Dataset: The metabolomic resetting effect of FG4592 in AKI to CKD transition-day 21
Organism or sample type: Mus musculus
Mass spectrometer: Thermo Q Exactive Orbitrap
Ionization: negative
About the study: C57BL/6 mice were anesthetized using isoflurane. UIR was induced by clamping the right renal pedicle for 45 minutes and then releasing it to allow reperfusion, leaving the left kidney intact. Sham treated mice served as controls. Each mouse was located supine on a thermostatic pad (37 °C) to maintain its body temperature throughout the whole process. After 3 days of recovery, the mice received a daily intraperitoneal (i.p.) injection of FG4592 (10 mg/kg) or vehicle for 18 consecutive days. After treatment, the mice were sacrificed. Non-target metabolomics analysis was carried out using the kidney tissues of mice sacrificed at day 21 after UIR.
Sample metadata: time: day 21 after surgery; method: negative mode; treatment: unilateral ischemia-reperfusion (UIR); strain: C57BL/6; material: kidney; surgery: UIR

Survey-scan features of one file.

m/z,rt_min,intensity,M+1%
305.179,10.13,3.4e4,-
210.070,10.13,3.3e4,-
281.140,10.13,3.3e4,-
124.998,10.13,3.0e4,-
231.160,10.13,2.9e4,-
192.037,10.14,3.9e4,-
415.271,10.14,3.8e4,-
369.229,10.15,5.9e5,23
432.224,10.15,1.6e5,27
275.097,10.15,1.1e5,-
405.206,10.15,9.2e4,25
125.899,10.15,4.0e4,-
177.030,10.15,2.9e4,-
476.183,10.16,1.1e5,31
87.007,10.17,3.7e5,-
242.140,10.18,9.1e4,-
140.024,10.18,3.3e4,-
361.210,10.19,5.2e4,-
305.107,10.19,3.3e4,-
219.069,10.20,4.7e4,-
264.124,10.20,3.0e4,-
116.070,10.21,7.6e5,-
136.998,10.21,3.1e5,7
598.248,10.21,9.6e4,74
438.254,10.21,4.9e4,-
152.001,10.21,3.2e4,-
125.899,10.21,2.9e4,-
117.018,10.22,3.1e5,-
240.160,10.22,4.7e4,-
135.893,10.23,3.1e5,-
209.085,10.23,6.6e4,-
207.069,10.24,6.8e4,-
109.028,10.24,3.8e4,-
369.967,10.24,3.5e4,-
119.024,10.24,3.2e4,-
87.007,10.25,4.1e5,-
139.112,10.25,8.0e4,-
316.123,10.25,7.2e4,-
322.170,10.25,4.2e4,-
135.893,10.26,4.0e5,-
